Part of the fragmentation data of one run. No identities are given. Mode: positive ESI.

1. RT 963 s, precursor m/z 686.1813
355.0704|100.00
223.0641|54.51
281.0515|51.90
299.0622|40.77
225.0434|18.10
285.0102|17.01
429.0883|15.82
359.0288|11.89
341.0175|11.38
668.4349|11.28
267.0001|7.96
207.0321|6.55
297.0829|5.65
371.0981|2.76
670.4106|2.52
149.0459|2.23

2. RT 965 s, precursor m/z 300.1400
282.2319|100.00
283.2737|91.70
99.1129|49.02
255.3151|30.96
241.8091|28.34
240.1719|23.22
177.1761|22.69
199.1895|22.36
140.0790|21.47
226.2490|16.67
256.1802|16.03
167.9841|15.93
257.9243|15.55
220.1425|13.65
248.0517|13.55
187.1257|10.11
254.2198|9.67
212.1845|5.80
127.0884|4.78
240.9334|4.26

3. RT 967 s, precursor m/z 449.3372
328.8343|100.00
372.7281|24.74
335.0355|23.49
384.9843|22.42
341.4159|21.44
289.6975|21.32
170.0800|20.44
431.3603|20.01
386.3860|19.53
442.4539|17.38
152.1853|16.58

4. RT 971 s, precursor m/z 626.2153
355.0704|100.00
223.0639|32.93
281.0513|30.20
299.0620|23.88
285.0097|21.50
341.0179|17.82
359.0287|14.33
225.0427|11.00
371.1631|10.17
266.9995|7.89
429.0883|6.05
371.0997|5.63
283.2637|5.22
149.0450|4.97
207.0330|2.71
297.0822|2.49
247.0521|1.79
549.0512|1.67
107.9670|1.59
388.0153|1.54
304.0847|1.50
229.1521|1.49

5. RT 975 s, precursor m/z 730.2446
355.0702|100.00
341.0187|50.23
359.0286|41.94
281.0518|22.80
429.0896|21.85
285.0103|20.79
223.0631|16.89
299.0616|15.55
149.0453|14.05
225.0443|10.14
266.9970|9.40
299.0226|7.77
424.3144|7.58
629.5994|7.44
531.3163|7.31
455.6900|6.72
640.0308|6.68
248.7313|6.58

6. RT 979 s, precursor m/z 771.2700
753.5909|100.00
752.4750|51.95
686.1448|34.57
711.6040|29.10
712.9345|17.80
687.1083|17.63
708.2484|15.83
713.5754|15.83
221.1385|14.21
707.1661|12.89
739.9719|12.61
709.3066|12.29
672.9301|11.56
741.2627|11.52
754.6609|10.90
710.7533|9.92
727.6204|9.18
567.2042|9.03
655.4165|8.97
703.5435|7.92
459.4062|7.74
334.1719|7.27

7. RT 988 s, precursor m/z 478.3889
460.2581|100.00
461.2552|84.67
459.4383|25.73
419.0727|25.56
391.1965|24.37
393.9904|21.24
436.4684|19.26
414.9155|18.60
393.0208|16.78
442.3491|16.65
418.2695|16.10
168.0922|15.11
349.2068|14.61
443.2176|13.29
357.9810|12.61
446.2207|11.39
421.2131|10.36
450.3305|10.28
342.0156|9.53
356.8275|9.52
416.1407|9.26
122.9719|9.16

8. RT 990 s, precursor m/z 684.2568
355.0706|100.00
569.4021|24.38
281.0510|21.09
285.0094|19.46
299.0619|19.18
359.0285|18.74
341.0177|18.70
221.0838|15.14
149.0449|10.88
223.0645|10.71
133.0861|9.56
266.9981|7.75
135.1175|7.46
225.0417|6.87
415.0396|5.54
429.0878|5.43
400.9810|4.69
582.6602|4.10
483.0503|3.79
343.0020|3.57
220.2415|3.49
312.9900|3.28

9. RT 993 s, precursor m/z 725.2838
707.6469|100.00
666.4862|54.97
639.9298|53.67
665.2161|46.68
641.1115|41.39
706.7724|31.18
708.5300|28.73
657.7221|24.68
662.0605|21.40
716.9520|18.16
667.4565|17.44
651.2031|17.12
589.2228|16.57
627.4650|16.19
680.7473|15.07
686.8634|14.42
624.3932|12.06
514.5015|11.44
515.4425|11.27
647.4755|10.89
535.1679|10.83
668.7856|10.65

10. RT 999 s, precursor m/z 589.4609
531.2948|100.00
571.5145|60.21
503.9823|24.96
505.0348|23.40
529.1924|20.50
543.4866|15.59
547.2035|12.98
570.7347|12.18
501.2068|9.74
527.2933|8.39
561.7176|8.25
572.3312|7.70
579.5414|7.46
515.4066|7.25
438.4336|6.32
516.7808|6.18
295.1664|6.06
371.1489|6.03
513.6187|5.89
530.1099|5.79
514.4640|5.48
425.2430|5.47

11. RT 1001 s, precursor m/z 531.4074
345.1413|100.00
513.2755|41.09
273.1147|36.25
291.1031|26.95
111.0058|6.71
185.0722|3.38
167.0939|2.91
125.0697|2.34
97.1047|2.03
471.1258|1.99
363.2101|1.91
344.0611|1.47
255.0681|1.08
122.9332|1.07

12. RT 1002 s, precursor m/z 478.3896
460.1864|100.00
461.1540|52.00
391.2777|30.30
392.9539|17.60
357.1666|15.06
394.0106|13.04
421.2004|11.61
443.2688|10.06
462.2055|8.72
420.4407|8.24
419.4615|8.16
343.2170|8.07
358.0973|7.50
404.4563|7.38
437.0974|7.31
416.3100|6.87
348.3824|6.61
422.1973|6.56
434.3922|6.51
415.0464|6.06
442.3229|5.98
359.1629|5.92

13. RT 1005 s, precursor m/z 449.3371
431.3145|100.00
389.2033|22.05
433.0464|21.58
391.3800|20.95
413.2370|14.99
432.2774|12.07
440.3438|8.55
335.2870|7.61
387.3417|6.72
329.3257|5.36
386.0239|5.25
349.2171|5.25
403.2369|4.69
441.0129|4.69
404.9612|4.56
421.2231|4.46
291.1299|4.20
393.1829|4.06
425.9759|4.05
141.0785|3.99
364.1351|3.83
337.2613|3.72

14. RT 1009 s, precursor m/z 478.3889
460.3158|100.00
461.3581|44.82
419.1721|26.90
469.7066|21.51
393.0869|18.85
420.2803|17.42
415.0353|17.07
391.2567|15.81
417.9863|13.12
349.3217|9.85
348.4073|8.78
359.2203|7.81
393.9590|7.70
436.4495|6.77
358.2850|6.42
341.9838|6.40
442.2545|6.26
432.4342|6.20
343.1783|6.12
437.3376|5.91
168.0444|5.76
347.3300|5.50

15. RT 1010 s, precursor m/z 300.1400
283.1953|100.00
282.2552|64.50
258.0024|19.90
255.1548|18.33
241.0376|13.83
254.1990|13.53
186.0994|10.33
272.3226|9.86
109.9874|8.44
212.2569|7.87
258.7123|7.50
264.1318|5.83
106.1101|5.05
265.1930|3.81
211.1238|3.36
245.1743|2.58
113.0755|1.92
99.0821|1.31

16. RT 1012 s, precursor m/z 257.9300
240.2037|100.00
241.1690|55.96
239.2085|22.20
214.1548|21.01
211.9008|20.52
225.0666|17.19
171.1846|16.08
198.1812|15.55
215.2246|15.38
201.2432|14.58
199.8351|14.43
202.1983|14.28
195.0891|12.73
172.9266|11.72
216.0571|10.76
109.0704|10.02
162.2006|9.54
73.1077|9.26
197.0173|8.48
213.1556|6.90
80.9942|6.67
103.0797|6.29

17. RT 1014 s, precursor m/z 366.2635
349.1997|100.00
348.1984|84.08
331.2661|40.53
320.3211|34.84
307.1598|22.94
306.0626|15.92
321.2960|15.43
303.0072|14.90
292.2650|13.78
324.3391|13.68
284.2098|12.57
282.1035|11.74
240.1674|11.02
322.3459|10.74
308.9556|10.72
308.1078|10.69
280.9576|9.23
338.2323|8.56
310.2520|8.01
330.0154|7.82
123.8913|7.34
97.0959|6.95

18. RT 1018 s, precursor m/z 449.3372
328.8330|100.00
268.9626|26.19
196.0705|23.62
265.0563|23.29
240.8591|23.10
309.9109|22.13

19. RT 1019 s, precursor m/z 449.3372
431.2175|100.00
440.2816|26.05
389.1878|25.61
391.2322|16.35
432.1738|16.08
386.7948|13.79
386.0107|11.68
361.3015|11.13
413.3478|10.92
433.0616|9.23
440.9344|7.76
438.4332|7.54
392.2004|7.37
403.4047|6.92
406.9661|6.90
390.1561|6.66
363.9641|6.53
291.1512|6.41
357.0406|6.17
369.2560|5.63
370.1695|5.00
365.0112|4.96

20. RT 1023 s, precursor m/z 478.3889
460.4164|100.00
461.2505|68.16
417.9871|35.72
391.3477|35.06
419.1876|29.32
420.3040|23.62
469.1120|14.34
392.9510|14.00
348.3691|13.26
357.1697|12.82
404.2136|12.29
343.1617|11.49
443.3529|11.31
445.9738|11.24
359.2293|10.52
414.7352|10.39
250.1632|10.14
442.3355|8.86
229.9913|8.45
355.7412|8.15
459.7576|8.12
435.9611|7.84

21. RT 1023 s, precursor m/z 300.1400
282.2258|100.00
283.1502|57.96
254.2332|43.68
258.2442|22.40
241.2483|20.01
140.0426|11.78
243.1576|8.40
240.1696|8.20
221.1987|6.82
190.9554|6.56
168.0831|6.40
276.8829|6.11
225.1420|5.67
268.3122|5.62
179.0761|4.73
230.7798|4.32
159.0374|3.99
114.0641|3.50
173.1856|3.44
111.0595|2.39

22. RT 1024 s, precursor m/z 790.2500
355.0700|100.00
237.0796|52.20
341.0179|30.79
281.0514|27.17
359.0287|23.80
429.0874|22.97
184.0730|19.31
299.0618|16.03
133.0857|12.22
285.0097|10.92
415.0370|10.78
371.1003|10.64
223.0642|10.63
149.0455|8.25
267.0005|8.23
225.0443|5.65
705.3138|5.11
221.0841|3.71
311.1008|3.53
580.4832|2.60
533.2965|2.55
215.7461|2.41

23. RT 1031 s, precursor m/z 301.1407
240.2198|100.00
245.0736|12.54
255.0880|3.82
283.1037|3.52
273.1317|2.90
284.0741|2.60
241.0115|2.41
170.9642|2.27
212.0880|2.24
169.0656|2.18
183.0764|1.77
189.0295|1.59
198.1273|1.47
219.1712|1.45
259.1147|1.28
195.1793|1.24
260.0852|1.19
217.1842|1.19
242.1271|1.03

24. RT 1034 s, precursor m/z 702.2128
685.5963|100.00
684.6567|52.93
683.5665|29.69
503.4366|28.49
617.0469|23.13
641.6595|13.92
642.6616|12.48
667.3577|8.72
227.1830|8.60
618.1539|8.42
595.1183|8.26
639.4425|8.11
613.7717|6.08
458.2075|5.44
563.0865|5.37
614.7155|5.37
659.3245|4.81
656.6776|4.61
694.0335|4.36
643.6185|4.30
655.7040|4.27
666.1972|4.12

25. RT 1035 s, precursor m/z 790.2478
184.0736|100.00
355.0706|87.24
237.0803|65.27
133.0858|40.58
341.0187|40.55
359.0255|32.13
371.1645|30.54
281.0511|24.66
299.0639|21.41
149.0437|20.33
357.1445|20.16
285.0094|19.08
185.0766|18.86
220.0855|17.29
177.1123|17.25
323.7520|13.90
227.2023|13.87
412.0045|13.85
109.1002|13.70
236.1300|13.59
269.8342|13.28
671.0918|13.00

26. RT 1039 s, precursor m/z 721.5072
549.3096|100.00
605.3748|70.43
661.4351|60.06
570.2076|49.43
371.1621|45.82
493.2480|44.64
220.9615|42.98
696.0319|36.13
325.9425|35.85
674.3607|35.56
216.7937|33.44
197.8108|30.63
215.2276|30.34
211.1153|30.29

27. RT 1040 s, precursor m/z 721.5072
661.3159|100.00
636.3182|47.52
703.4756|43.98
704.5313|40.10
637.0668|32.21
663.2524|23.16
658.2356|19.54
702.7305|18.44
665.4224|18.37
585.0073|16.50
639.4786|15.15
373.2364|12.27
548.0546|12.06
490.4007|11.61
486.3146|11.32
628.3531|10.57
664.3020|10.42
479.1566|10.10
635.5449|9.44
685.8730|9.44
677.1862|8.53
387.2701|8.44

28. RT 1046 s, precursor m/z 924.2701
355.0703|100.00
341.0177|37.92
285.0096|32.64
359.0284|31.47
281.0521|29.61
299.0621|25.39
266.9995|17.07
149.0448|12.21
225.0426|11.66
223.0637|11.57
429.0888|9.45
221.0840|7.01
415.0389|4.46
147.0652|3.57
167.0559|3.32
371.0981|2.47
274.9918|2.31
448.7119|2.06
283.2473|1.94
552.1197|1.92
213.0369|1.89
245.7284|1.75

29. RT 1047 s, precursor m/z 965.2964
879.7721|100.00
947.6793|45.02
922.6587|40.67
946.7418|37.21
880.9907|36.11
920.5974|34.06
591.3563|31.03
905.6896|26.66
847.8200|23.61
808.7695|23.54
776.7921|22.51
939.0739|20.39
829.2064|19.92
767.5671|19.20
948.5514|18.87
821.9354|18.51
922.0219|17.85
362.7623|17.48
927.6238|15.05
455.4735|14.50
735.4059|13.98
644.3976|13.46

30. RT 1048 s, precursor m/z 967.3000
949.7316|100.00
927.6080|83.16
797.3453|63.08
882.1679|54.19
932.7604|51.43
669.2120|50.90
936.5594|43.13
878.8563|42.51
809.3791|37.54
499.2612|32.90
525.2776|29.85
904.1175|29.35
221.0389|28.09
663.3461|27.90
671.9218|26.71
885.5397|22.67
815.5373|20.15
881.2375|20.00
931.5313|18.09
689.2564|17.39
322.8438|17.21
480.3217|17.20

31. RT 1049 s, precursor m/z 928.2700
892.9535|100.00
430.9915|44.53
429.9754|29.52
357.0215|26.07
432.0226|20.06
428.9683|19.90
355.0107|19.41
356.0867|16.22
433.0644|14.82
373.0980|12.56
342.9901|9.41
358.0620|9.15
374.0425|8.62
371.0941|8.22
447.1163|8.12
372.0474|6.80
283.0238|6.69
341.9865|5.99
359.0413|5.72
505.0942|5.63
891.3374|5.36
507.0374|5.12

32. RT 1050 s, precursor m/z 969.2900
883.8109|100.00
703.4764|85.09
951.0460|68.57
429.2588|53.23
909.6790|50.00
911.1003|49.49
802.8776|46.87
776.2561|45.30
841.2347|40.97
479.1694|26.62
952.3342|26.36
884.5169|24.93
938.8006|23.18
843.2630|21.18
939.4729|21.10
428.4296|20.26
634.3150|20.07
887.9353|17.53
607.4407|16.97
851.6458|16.38
785.8386|15.30
519.4962|14.97

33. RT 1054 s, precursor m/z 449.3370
328.8354|100.00
398.6918|29.85
296.9137|29.10
130.0147|28.04
349.4206|27.03
413.7414|26.46
128.9583|25.20
90.8700|22.03

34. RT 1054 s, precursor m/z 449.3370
431.2948|100.00
389.1606|45.29
433.1879|41.31
440.3661|38.89
432.2493|31.03
387.0545|23.86
413.3039|17.52
364.1298|15.84
369.0170|13.04
441.2592|11.11
391.1088|10.49
279.2986|10.17
392.0429|9.44
365.1722|8.52
253.1889|8.36
366.9870|7.95
408.2680|7.73
187.1071|6.84
385.9360|6.57
123.0275|6.22
414.2626|6.02
321.1518|5.76

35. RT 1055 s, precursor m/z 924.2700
355.0703|100.00
341.0175|44.63
359.0298|34.69
285.0094|32.59
281.0513|30.79
299.0614|21.73
267.0006|12.66
225.0418|12.65
149.0451|12.13
429.0872|9.84
223.0636|9.49
221.0837|6.34
464.2317|5.92
159.8670|5.29
820.0549|5.25
651.2860|5.06
691.1732|4.72
412.4095|4.64
263.2935|4.59
249.2776|4.53
186.0035|4.42
484.9518|4.33

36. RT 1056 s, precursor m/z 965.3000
947.5887|100.00
948.5211|31.64
880.2306|28.78
905.4955|26.42
722.6688|16.74
309.0315|12.25
881.4432|11.23
906.8120|10.61
631.2742|10.58
922.1667|10.12
687.7672|10.08
747.0862|9.87
538.4084|8.36
828.9655|6.81
938.9598|6.48
791.3713|6.46
356.2797|6.45
810.8767|6.37
705.2628|6.20
686.3619|6.12
546.0639|5.93
863.2569|5.76

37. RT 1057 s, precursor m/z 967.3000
949.4772|100.00
882.1736|62.78
948.1594|54.07
853.5471|41.66
906.8511|38.83
905.7876|36.56
930.3037|33.61
910.2053|28.75
928.5124|28.39
824.2682|28.04
907.6078|24.87
632.3298|24.08
511.1481|23.88
950.1896|23.73
904.7389|22.36
927.2756|22.06
832.0842|19.48
739.1688|16.74
923.8081|15.98
844.0349|13.10
683.6156|10.85
883.0971|9.40

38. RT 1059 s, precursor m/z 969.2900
884.4404|100.00
924.6331|88.12
909.2753|66.88
668.4478|63.53
910.4172|61.50
951.6397|59.03
780.9312|57.72
950.8768|46.78
883.3439|45.84
427.2213|44.53
593.6045|42.34
644.4277|36.28
775.6923|33.88
227.1864|33.69
833.4362|33.12
505.1755|32.97
641.9885|32.81
935.5922|28.64
947.4256|28.22
925.3704|27.89
932.9435|27.58
612.5193|27.19

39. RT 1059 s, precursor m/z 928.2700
893.0385|100.00
910.7667|59.23
431.9974|47.31
357.0698|46.63
431.0992|42.63
430.0293|22.57
447.0666|21.13
865.8836|16.71
909.9634|16.54
355.0404|12.78
891.6042|12.62
429.0042|12.35
433.0908|11.99
843.8317|11.76
356.1219|11.23
869.7914|11.18
864.8311|9.20
343.0422|8.83
842.7515|8.62
359.0657|7.73
373.1411|7.53
807.6390|7.31

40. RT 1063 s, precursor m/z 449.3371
431.3131|100.00
389.0861|45.92
432.3319|20.96
413.2521|17.31
369.1959|12.20
391.3080|9.06
363.9070|8.36
421.3249|8.28
389.8301|7.78
386.1464|7.77
295.3239|6.82
387.3326|6.53
365.0281|6.52
193.1033|6.25
122.9371|5.84
438.8220|5.59
407.2234|5.55
211.9013|5.37
361.1802|5.32
325.2720|5.22
403.2108|5.01
151.1086|4.32

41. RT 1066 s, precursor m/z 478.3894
460.1468|100.00
461.2337|70.46
393.0009|35.84
418.1630|25.37
419.1262|24.27
421.2593|20.80
356.8588|20.37
391.2870|19.81
394.0147|18.65
379.7507|14.69
437.0154|13.22
420.1038|12.99
441.9096|12.62
167.8862|11.40
436.3542|10.28
414.9481|10.11
309.1391|10.05
405.0732|9.11
365.0631|8.38
297.0854|8.36
349.1739|8.17
462.5197|7.97

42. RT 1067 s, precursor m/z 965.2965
947.4817|100.00
879.8310|32.74
948.5967|28.74
906.9760|25.83
357.3618|22.02
881.0079|21.66
904.8978|20.26
929.4271|16.13
907.7235|11.71
921.4230|9.50
891.6774|9.38
901.9757|9.00
679.6290|8.92
790.4550|8.50
864.7326|8.14
724.2383|7.86
807.6027|7.85
905.8798|7.76
723.3511|7.04
653.3876|6.87
802.2733|6.82
805.8253|6.54

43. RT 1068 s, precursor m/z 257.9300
241.1247|100.00
240.1737|68.90
161.1917|43.02
239.2877|38.94
197.9466|38.50
123.9635|37.84
90.0231|37.35
216.2442|36.69
165.1412|30.98
200.0609|23.44
94.9994|22.91
171.0876|20.34
197.0014|19.80
175.1841|18.09
194.9939|16.80
137.0889|16.17
201.1561|15.99
215.1655|15.61
227.1612|14.39
128.1707|11.04
245.0942|9.05
151.1945|9.03

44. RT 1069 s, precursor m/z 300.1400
282.1764|100.00
283.2701|91.65
209.7908|26.90
239.9796|25.39
177.1681|24.90
179.0562|24.41
195.1825|22.84
265.2027|22.46
257.9457|20.98
259.2426|18.90
257.0826|17.47
240.7676|15.19
142.8289|13.82
294.8149|13.29
168.0571|10.22
167.0964|9.01
255.2848|8.31
156.0024|7.63
163.8454|5.14
259.8629|4.74
197.8035|4.29
171.0229|4.15

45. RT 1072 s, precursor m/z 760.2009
355.0702|100.00
184.0735|66.50
281.0514|47.46
223.0639|40.26
299.0620|32.23
285.0100|27.27
341.0181|16.87
225.0433|16.70
266.9990|11.71
429.0883|10.99
359.0288|10.44
207.0322|5.15
185.0773|4.88
149.0447|4.51
371.1010|4.50
297.0819|4.14
415.0404|2.43
125.0000|2.27
339.0402|1.74
221.0840|1.67
357.1526|1.36
209.0118|1.29

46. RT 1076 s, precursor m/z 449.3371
328.8338|100.00
349.6711|50.47
441.9400|36.62
189.8941|36.28
176.8776|33.96
135.1608|31.31
91.0192|29.67

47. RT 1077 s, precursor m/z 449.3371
431.2438|100.00
389.1329|33.52
432.2466|19.53
440.2917|17.76
391.3979|16.65
433.0100|15.66
364.0309|13.20
255.2164|10.53
363.2678|9.49
337.0963|9.00
334.9926|8.98
361.1914|8.51
412.7923|8.51
367.1394|7.75
291.1391|7.35
393.2954|6.92
167.0899|6.91
375.3649|6.83
301.0847|6.78
389.8985|6.56
365.1780|6.45
307.3011|5.65

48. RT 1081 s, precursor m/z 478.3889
460.3384|100.00
461.2534|73.29
392.9382|41.48
391.2989|26.10
418.1216|20.78
419.1133|20.31
357.1237|15.80
168.0387|15.69
343.1284|14.92
348.2704|14.01
459.5458|13.27
435.1151|13.20
420.0686|12.29
442.0257|11.05
394.0022|10.98
415.0414|10.47
436.1451|9.89
443.2517|9.61
179.0887|8.76
405.3482|8.50
408.1506|7.96
420.9062|7.86

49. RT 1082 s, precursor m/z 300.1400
282.1567|100.00
283.1984|91.50
226.1349|25.49
236.1002|17.26
265.0927|17.16
210.0790|16.27
281.2243|12.59
170.9812|9.39
268.1809|8.27
136.9718|6.76
264.2367|5.97
207.0720|4.62
256.9680|3.59
191.2077|3.27
198.1538|2.51

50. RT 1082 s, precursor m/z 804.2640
355.0703|100.00
341.0185|54.74
281.0515|50.83
359.0289|43.97
299.0619|35.79
285.0103|31.52
149.0448|18.66
223.0635|15.75
266.9996|14.26
415.0384|12.78
225.0423|12.35
429.0892|12.29
371.1696|5.27
344.9740|5.25
357.1471|5.05
147.0658|4.96
371.1046|4.41
385.1738|4.23
184.0747|4.18
658.0275|3.79
267.9439|3.69
133.0856|3.67

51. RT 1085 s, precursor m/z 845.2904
785.3266|100.00
760.1561|78.55
827.6852|65.10
787.4124|62.16
826.6789|56.94
782.1888|34.39
756.8907|25.13
798.5189|22.58
709.1550|22.52
545.6512|22.15
599.3867|21.27
732.5493|21.27
553.1870|19.73
808.8994|18.74
560.4517|18.70
725.6216|18.09
731.7020|17.93
815.7883|16.95
836.6266|16.84
459.3765|15.46
255.1221|15.40
678.4428|14.93

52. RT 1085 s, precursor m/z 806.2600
355.0708|100.00
357.0679|84.23
341.0179|50.98
184.0738|47.31
356.0724|43.70
281.0514|42.29
359.0294|38.84
299.0613|37.38
285.0114|28.54
149.0451|28.49
343.0159|25.63
361.0272|21.35
283.0486|20.68
301.0599|19.74
360.0293|19.15
225.0444|16.92
223.0642|16.64
342.0201|16.30
417.0352|16.14
282.0527|14.76
300.0620|13.29
268.9961|13.05

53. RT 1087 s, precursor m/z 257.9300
241.2016|100.00
240.2031|68.99
184.0975|25.83
156.9656|24.24
198.9972|19.45
185.1701|16.97
141.0839|16.64
181.0972|11.38
215.1439|10.14
212.2045|9.66
225.0905|9.08
241.9059|9.02
96.9733|8.52
175.1824|8.32
222.2458|8.00
83.0747|7.67
238.2776|7.53
197.0998|7.32
132.0682|6.95
209.9146|6.31
216.2384|5.79
226.1966|5.33

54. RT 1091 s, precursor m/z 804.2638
355.0704|100.00
359.0289|40.67
281.0518|37.89
341.0184|34.59
299.0626|27.56
285.0102|22.84
149.0448|16.66
223.0632|14.07
429.0899|9.83
266.9987|9.58
225.0438|9.39
415.0374|8.62
221.0854|7.84
251.0952|7.06
248.9848|4.83
346.8286|4.35
278.2094|4.25
203.1798|4.15
415.8699|4.13
93.1267|4.05
441.2520|4.02
487.0128|3.98

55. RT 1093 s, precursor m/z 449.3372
328.8345|100.00
109.1003|68.51
386.4532|42.36
331.7319|40.29
312.0680|38.76
261.2707|37.79
401.2216|34.32

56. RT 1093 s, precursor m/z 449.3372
431.3153|100.00
432.3703|25.81
363.9667|24.38
440.0834|23.68
391.0939|21.61
389.2356|21.35
413.2967|12.45
179.0637|11.04
425.9551|10.77
430.4263|9.90
365.1352|9.21
305.2775|8.89
390.0480|8.80
409.1076|8.34
407.1354|8.32
111.1523|8.10
347.4213|7.81
187.1855|7.60
408.0235|7.23
167.1015|6.96
417.3408|6.85
328.9930|6.59

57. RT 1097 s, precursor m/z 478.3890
460.3398|100.00
461.3457|42.09
419.1760|27.61
418.2573|26.46
393.0847|21.11
357.1198|16.67
420.1807|16.27
167.9749|15.23
391.2750|14.21
394.0035|12.12
343.3609|11.51
434.8542|11.33
450.4773|10.60
415.0779|10.39
358.2512|10.09
443.3411|8.03
453.4143|7.29
438.0353|7.09
349.4297|6.66
420.9767|6.39
137.1707|5.44
446.2390|5.38

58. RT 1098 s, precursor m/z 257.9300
240.2312|100.00
230.2851|51.81
239.2773|30.59
216.2302|28.03
198.1205|25.46
243.1300|18.24
131.0307|16.75
172.9912|14.77
160.1196|14.29
167.1191|13.34
210.0212|12.10
197.2075|12.00
216.9947|11.58
201.1984|11.18
212.1564|10.66
199.0412|9.97
226.1830|8.98
121.8479|8.73
129.0788|8.64
221.9401|8.31
136.8477|8.25
183.1736|6.67

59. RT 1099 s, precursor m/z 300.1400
282.0504|100.00
283.1924|84.13
258.1728|30.64
238.9524|29.35
82.1134|29.05
240.1601|26.46
272.2919|21.83
199.9620|19.37
259.1374|13.44
188.2389|12.41
264.9226|12.17
168.0656|8.22
284.9960|7.46
242.2477|7.37
237.0297|7.07
289.9381|6.81
226.2436|5.42
236.1466|4.95
220.0819|4.81
99.0409|4.49
268.2088|4.48
177.1043|3.10

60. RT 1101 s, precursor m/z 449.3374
328.8328|100.00
402.1836|49.96
274.3338|49.28
173.0986|46.72
396.2428|45.64
341.1650|43.94
271.9995|43.89
105.1237|43.78
102.9171|41.08

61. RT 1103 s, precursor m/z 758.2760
184.0735|100.00
355.0703|67.63
341.0183|44.19
359.0285|32.08
281.0514|17.53
429.0898|15.86
285.0096|15.71
299.0618|14.38
149.0451|13.17
223.0643|9.48
267.0003|8.39
221.0851|7.40
225.0426|7.37
415.0354|4.47
664.2562|2.80
239.0942|2.78
465.5346|2.46
348.7043|2.25
286.0860|2.24
243.8580|2.19
282.7213|2.15
490.1749|2.14

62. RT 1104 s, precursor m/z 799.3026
781.6575|100.00
780.6550|79.11
714.0346|51.26
713.3819|51.22
763.6022|50.99
547.3491|41.15
782.4886|38.78
754.6035|34.89
739.5078|33.49
789.8292|25.93
738.5816|25.47
651.3282|23.52
685.7863|20.70
669.1962|17.73
766.6810|17.38
755.4448|16.90
736.0821|16.64
740.4574|15.72
714.8923|15.41
184.0919|15.40
285.1447|14.68
765.3373|14.39

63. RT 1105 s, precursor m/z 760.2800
184.0735|100.00
357.0673|18.15
355.0708|16.28
343.0157|13.51
359.0275|13.35
341.0170|13.28
356.0720|10.27
281.0515|9.91
225.0435|9.24
342.0202|9.12
185.0775|7.27
223.0699|7.23
299.0610|6.88
361.0265|6.60
149.0454|6.30
282.0587|5.80
360.0314|5.61
285.0109|4.50
650.5683|4.33
373.6691|4.00
287.0083|3.96
140.0705|3.76

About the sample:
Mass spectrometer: LTQ Velos ETD
Sample: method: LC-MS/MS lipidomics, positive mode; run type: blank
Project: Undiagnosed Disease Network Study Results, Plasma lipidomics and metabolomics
